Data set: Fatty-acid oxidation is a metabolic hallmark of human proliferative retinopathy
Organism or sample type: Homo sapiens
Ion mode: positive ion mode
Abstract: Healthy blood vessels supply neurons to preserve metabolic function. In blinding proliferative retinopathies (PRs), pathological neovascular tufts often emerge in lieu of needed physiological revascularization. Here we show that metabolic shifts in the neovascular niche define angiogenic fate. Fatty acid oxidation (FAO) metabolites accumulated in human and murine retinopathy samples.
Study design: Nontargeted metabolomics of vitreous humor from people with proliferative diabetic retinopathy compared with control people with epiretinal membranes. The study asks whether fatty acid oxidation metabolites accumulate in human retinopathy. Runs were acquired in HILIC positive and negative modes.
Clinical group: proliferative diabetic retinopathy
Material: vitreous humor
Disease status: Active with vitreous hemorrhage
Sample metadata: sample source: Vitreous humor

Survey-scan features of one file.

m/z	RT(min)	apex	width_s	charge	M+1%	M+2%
322.186	1.83	2.7e5	6	-	-	-
115.039	1.83	2.7e5	5	-	-	-
236.222	1.83	2.5e5	4	-	-	-
553.186	1.83	2.2e5	6	-	-	-
408.223	1.83	2.1e5	8	-	-	-
346.222	1.83	2.1e5	8	-	-	-
263.200	1.83	2.0e5	8	-	-	-
284.141	1.83	1.9e5	3	-	-	-
275.237	1.83	1.8e5	7	-	-	-
231.086	1.83	1.6e5	3	-	-	-
319.227	1.83	1.4e5	6	-	-	-
351.253	1.83	1.4e5	4	-	-	-
420.259	1.83	1.4e5	8	-	-	-
334.186	1.84	1.4e6	6	1	14	-
478.205	1.84	5.9e5	4	1	33	-
449.149	1.84	4.4e5	4	-	-	-
302.196	1.84	3.2e5	7	-	-	-
327.216	1.84	2.6e5	7	-	-	-
283.190	1.84	2.4e5	8	-	-	-
331.002	1.84	1.7e5	3	-	-	-
321.242	1.84	1.6e5	8	-	-	-
369.227	1.84	1.4e5	5	-	-	-
340.190	1.84	1.4e5	2	-	-	-
123.117	1.85	9.7e5	12	1	11	-
227.091	1.85	7.1e5	5	-	-	-
388.160	1.85	7.0e5	4	-	-	-
219.174	1.85	6.1e5	7	-	-	-
327.008	1.85	5.3e5	4	-	-	-
329.005	1.85	4.8e5	4	-	-	-
299.113	1.85	4.6e5	4	-	-	-
197.153	1.85	3.4e5	8	-	-	-
371.133	1.85	3.2e5	4	-	-	-
265.180	1.85	2.7e5	13	-	-	-
251.000	1.85	2.5e5	4	-	-	-
241.180	1.85	1.9e5	7	-	-	-
360.238	1.85	1.7e5	9	-	-	-
252.997	1.85	1.6e5	3	-	-	-
393.115	1.85	1.5e5	3	-	-	-
166.086	1.85	1.4e5	3	-	-	-
275.200	1.85	1.2e5	9	-	-	-
178.035	1.85	2.6e5	3	-	-	-
141.127	1.85	1.9e5	9	-	-	-
313.201	1.85	1.3e5	6	-	-	-
288.217	1.85	1.2e5	3	-	-	-
223.169	1.86	5.0e5	7	-	-	-
301.164	1.86	4.8e5	5	-	-	-
239.164	1.86	4.5e5	8	-	-	-
271.190	1.86	4.2e5	5	-	-	-
299.185	1.86	3.7e5	5	-	-	-
281.175	1.86	3.5e5	9	-	-	-
159.065	1.86	2.8e5	4	-	-	-
229.107	1.86	2.8e5	5	-	-	-
288.180	1.86	2.7e5	5	-	-	-
418.243	1.86	2.5e5	7	-	-	-
113.096	1.86	2.4e5	14	-	-	-
309.206	1.86	2.4e5	7	-	-	-
167.143	1.86	2.3e5	9	-	-	-
185.153	1.86	2.2e5	13	-	-	-
257.175	1.86	2.0e5	6	-	-	-
448.254	1.86	1.9e5	9	-	-	-
279.195	1.86	1.9e5	8	-	-	-
263.164	1.86	1.9e5	8	-	-	-
380.228	1.86	1.9e5	5	-	-	-
236.113	1.86	1.8e5	2	-	-	-
258.134	1.86	1.8e5	5	-	-	-
297.206	1.86	1.8e5	6	-	-	-
288.144	1.86	1.7e5	5	-	-	-
194.081	1.86	1.7e5	2	-	-	-
88.021	1.86	1.7e5	11	-	-	-
630.618	1.86	1.7e5	3	-	-	-
413.305	1.86	1.6e5	3	-	-	-
230.175	1.86	1.5e5	3	-	-	-
358.222	1.86	1.4e5	7	-	-	-
335.221	1.86	1.2e5	5	-	-	-
113.060	1.87	1.5e6	10	-	-	-
174.149	1.87	1.3e6	3	-	-	-
195.138	1.87	1.1e6	5	1	10	-
205.143	1.87	8.2e5	4	-	-	-
87.044	1.87	8.2e5	4	-	-	-
285.094	1.87	7.3e5	9	-	-	-
235.169	1.87	4.5e5	12	-	-	-
140.011	1.87	3.7e5	3	-	-	-
251.164	1.87	3.7e5	7	-	-	-
304.175	1.87	3.7e5	7	-	-	-
265.104	1.87	3.5e5	3	-	-	-
221.153	1.87	3.5e5	12	-	-	-
285.169	1.87	3.0e5	7	-	-	-
336.201	1.87	2.9e5	3	-	-	-
205.159	1.87	2.7e5	8	-	-	-
243.159	1.87	2.7e5	4	-	-	-
302.160	1.87	2.4e5	6	-	-	-
360.201	1.87	2.2e5	7	-	-	-
141.054	1.87	1.9e5	18	-	-	-
246.133	1.87	1.9e5	4	-	-	-
306.191	1.87	1.8e5	4	-	-	-
388.233	1.87	1.6e5	8	-	-	-
362.181	1.87	1.6e5	5	-	-	-
344.243	1.87	1.5e5	5	-	-	-
525.196	1.87	1.4e5	3	-	-	-
82.989	1.87	1.4e5	3	-	-	-
